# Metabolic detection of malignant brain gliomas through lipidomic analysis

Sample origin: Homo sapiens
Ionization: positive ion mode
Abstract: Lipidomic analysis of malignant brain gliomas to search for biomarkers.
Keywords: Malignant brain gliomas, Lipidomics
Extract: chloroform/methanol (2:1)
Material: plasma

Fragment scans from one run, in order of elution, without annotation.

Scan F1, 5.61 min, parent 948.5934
m/z 86.097;17%  125.000;12%  184.073;100%  890.543;28%  891.546;9%.

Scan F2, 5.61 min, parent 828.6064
m/z 60.082;4%  86.097;20%  125.000;10%  184.073;100%  185.077;10%  810.598;8%.

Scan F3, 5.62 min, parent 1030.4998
m/z 86.097;22%  125.000;14%  184.073;100%  185.077;4%  1030.509;20%.

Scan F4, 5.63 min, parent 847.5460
m/z 60.082;4%  86.097;23%  104.107;3%  125.000;11%  184.073;100%  185.077;4%  829.538;10%.

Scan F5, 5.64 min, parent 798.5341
m/z 60.082;3%  86.097;18%  125.000;10%  184.073;100%  798.545;15%.

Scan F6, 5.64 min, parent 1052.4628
m/z 86.097;23%  98.985;4%  125.000;16%  184.073;100%  185.077;5%  1052.467;28%.

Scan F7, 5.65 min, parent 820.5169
m/z 60.082;4%  71.074;4%  81.070;3%  86.097;36%  125.000;10%  146.982;24%  184.073;100%  185.077;6%  601.478;18%  602.481;4%  637.471;4%  761.454;9%  820.526;31%.

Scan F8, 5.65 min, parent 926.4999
m/z 86.097;22%  125.000;12%  184.073;100%  185.077;5%  926.498;12%.

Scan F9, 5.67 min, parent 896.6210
m/z 86.097;18%  125.000;11%  184.073;100%  185.077;8%  838.571;13%  839.574;5%.

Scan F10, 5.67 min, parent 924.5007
m/z 86.097;21%  125.000;12%  184.073;100%  185.077;7%  924.497;10%.

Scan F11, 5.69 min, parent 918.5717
m/z 86.097;19%  125.000;11%  184.073;100%  185.077;3%  918.578;15%.

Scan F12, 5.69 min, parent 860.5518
m/z 60.082;4%  86.097;26%  125.000;10%  146.982;9%  184.073;100%  185.077;6%  262.253;8%  641.511;22%  642.513;5%  801.477;4%  860.549;20%.

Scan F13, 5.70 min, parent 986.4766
m/z 86.097;24%  125.000;14%  184.073;100%  185.077;6%  986.488;11%.

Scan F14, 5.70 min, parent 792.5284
m/z 60.082;5%  86.097;27%  125.000;12%  184.073;100%  185.077;7%  186.078;3%  792.529;22%.

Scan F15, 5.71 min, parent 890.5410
m/z 86.097;18%  125.000;10%  184.073;100%  890.544;14%.

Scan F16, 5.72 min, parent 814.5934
m/z 60.082;3%  86.097;15%  125.000;9%  184.073;100%  185.077;4%  544.340;15%  782.569;6%.

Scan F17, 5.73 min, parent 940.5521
m/z 86.097;28%  125.000;11%  146.982;12%  184.073;100%  185.077;4%  652.314;4%  685.538;22%  686.543;6%  881.487;5%  940.556;27%.

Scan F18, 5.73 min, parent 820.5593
m/z 59.061;3%  60.082;4%  86.097;21%  125.000;10%  184.073;100%  185.077;4%  820.552;13%.

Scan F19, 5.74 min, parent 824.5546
m/z 60.082;4%  86.097;19%  125.000;11%  184.073;100%  756.551;4%  788.580;4%  824.557;7%.

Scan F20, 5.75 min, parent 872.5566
m/z 86.097;22%  125.000;10%  146.982;5%  184.073;100%  185.077;3%  544.340;4%  651.495;3%  872.549;10%.

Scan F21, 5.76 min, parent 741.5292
m/z 59.061;3%  60.082;3%  86.097;16%  125.000;11%  184.073;100%  741.536;5%.

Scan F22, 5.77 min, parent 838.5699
m/z 60.082;4%  86.097;20%  125.000;11%  184.073;100%  185.077;4%  838.572;14%.

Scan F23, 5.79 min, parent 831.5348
m/z 60.082;4%  86.097;19%  125.000;11%  184.073;100%  185.077;9%.

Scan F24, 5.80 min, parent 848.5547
m/z 60.082;3%  86.097;19%  125.000;10%  184.073;100%  185.077;3%  848.555;12%.

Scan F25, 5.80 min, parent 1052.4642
m/z 86.097;23%  98.985;3%  125.000;14%  184.073;100%  185.077;5%  1052.467;26%.

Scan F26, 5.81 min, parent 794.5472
m/z 60.082;4%  86.097;25%  125.000;11%  184.073;100%  185.077;4%  794.544;25%.

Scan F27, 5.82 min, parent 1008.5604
m/z 86.097;25%  125.000;13%  184.073;100%  198.089;4%  972.588;9%  973.591;4%.

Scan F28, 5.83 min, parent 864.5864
m/z 60.082;3%  86.097;18%  125.000;10%  184.073;100%  185.077;5%  864.593;8%.

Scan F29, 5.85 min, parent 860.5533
m/z 60.082;4%  86.097;24%  125.000;11%  146.982;5%  184.073;100%  185.077;5%  641.511;11%.

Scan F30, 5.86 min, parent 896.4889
m/z 86.097;20%  125.000;11%  184.073;100%  185.077;5%  838.571;7%  896.491;10%.

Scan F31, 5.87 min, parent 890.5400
m/z 86.097;19%  125.000;10%  184.073;100%  185.077;4%  890.543;13%.

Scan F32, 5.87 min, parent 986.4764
m/z 86.097;21%  125.000;13%  184.073;100%  185.077;4%  986.483;16%.

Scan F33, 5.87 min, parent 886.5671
m/z 86.097;20%  125.000;10%  146.982;4%  184.073;100%  185.077;8%  666.589;4%  667.508;4%  827.567;6%  886.565;12%.

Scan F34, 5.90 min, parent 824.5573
m/z 60.082;4%  86.097;19%  125.000;9%  184.073;100%  824.557;14%.

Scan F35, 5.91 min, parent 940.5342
m/z 86.097;22%  125.000;11%  184.073;100%  185.077;3%  652.316;4%  940.536;13%.

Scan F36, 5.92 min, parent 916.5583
m/z 86.097;25%  125.000;10%  146.982;11%  184.073;100%  185.077;4%  625.479;8%  848.557;5%  857.399;4%  880.588;4%.

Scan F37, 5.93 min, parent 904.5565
m/z 86.097;20%  125.000;11%  184.073;100%  185.077;5%  904.558;14%.

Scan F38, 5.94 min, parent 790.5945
m/z 86.097;14%  125.000;8%  184.073;100%  185.077;4%  520.340;18%  521.343;3%.

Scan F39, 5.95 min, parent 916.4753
m/z 86.097;28%  125.000;12%  146.982;15%  184.073;100%  185.077;3%  625.479;11%  848.564;6%  857.402;5%  880.583;4%.

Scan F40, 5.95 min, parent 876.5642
m/z 86.097;20%  125.000;12%  184.073;100%  185.077;6%  876.566;7%.

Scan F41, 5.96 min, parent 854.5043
m/z 60.082;4%  86.097;21%  125.000;12%  184.073;100%  185.077;11%.

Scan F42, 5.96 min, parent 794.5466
m/z 60.082;4%  86.097;22%  125.000;12%  184.073;100%  185.077;4%  794.545;27%.

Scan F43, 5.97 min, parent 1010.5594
m/z 86.097;22%  125.000;13%  184.073;100%  185.077;6%  198.089;4%  974.586;6%  1010.564;14%.

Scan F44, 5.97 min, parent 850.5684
m/z 60.082;4%  86.097;19%  125.000;11%  184.073;100%  185.077;4%  850.573;13%.

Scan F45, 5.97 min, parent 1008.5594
m/z 86.097;22%  125.000;13%  184.073;100%  185.077;3%  198.089;5%  972.587;8%  1008.566;15%.

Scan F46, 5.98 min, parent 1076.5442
m/z 86.097;23%  98.985;3%  125.000;14%  184.073;100%  185.077;5%  1076.549;25%.

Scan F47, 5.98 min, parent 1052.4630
m/z 86.097;22%  125.000;13%  184.073;100%  185.077;5%  1052.468;24%.

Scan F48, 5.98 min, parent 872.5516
m/z 86.097;25%  125.000;10%  146.982;6%  184.073;100%  185.077;4%  653.511;5%  872.552;16%.

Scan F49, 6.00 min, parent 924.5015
m/z 86.097;19%  125.000;12%  184.073;100%  185.077;7%  924.506;9%.

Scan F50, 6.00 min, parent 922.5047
m/z 86.097;20%  125.000;11%  184.073;100%  185.077;6%  922.507;6%.

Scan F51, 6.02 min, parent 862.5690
m/z 60.082;3%  86.097;19%  125.000;11%  184.073;100%  185.077;3%  862.572;11%.

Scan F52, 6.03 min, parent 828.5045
m/z 60.082;4%  86.097;18%  125.000;11%  184.073;100%  185.077;7%  756.554;6%.

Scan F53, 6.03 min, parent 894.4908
m/z 86.097;19%  125.000;11%  184.073;100%  894.492;13%.

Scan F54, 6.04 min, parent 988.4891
m/z 86.097;21%  125.000;14%  184.073;100%  185.077;6%  988.493;16%.

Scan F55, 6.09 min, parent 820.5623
m/z 59.061;3%  60.082;3%  86.097;21%  125.000;10%  184.073;100%  185.077;4%  820.559;17%.

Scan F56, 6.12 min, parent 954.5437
m/z 86.097;20%  125.000;11%  184.073;100%  185.077;5%  895.497;5%  896.492;23%  897.494;6%.

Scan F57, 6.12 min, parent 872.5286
m/z 86.097;22%  125.000;11%  184.073;100%  185.077;4%  872.535;14%.

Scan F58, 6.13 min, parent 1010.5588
m/z 86.097;21%  125.000;14%  184.073;100%  185.077;5%  198.089;4%  974.583;6%  1010.563;12%.

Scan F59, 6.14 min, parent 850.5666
m/z 60.082;4%  86.097;20%  125.000;10%  184.073;100%  185.077;4%  850.575;11%.

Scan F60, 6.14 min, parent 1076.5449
m/z 86.097;23%  98.985;4%  125.000;16%  184.073;100%  185.077;6%  1076.548;27%.

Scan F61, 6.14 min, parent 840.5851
m/z 60.082;3%  86.097;18%  125.000;10%  184.073;100%  185.077;7%  840.590;5%.

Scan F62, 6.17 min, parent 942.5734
m/z 86.097;20%  125.000;11%  184.073;100%  906.603;4%  942.576;5%.

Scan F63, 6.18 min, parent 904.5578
m/z 86.097;20%  125.000;12%  184.073;100%  185.077;4%  904.557;15%.
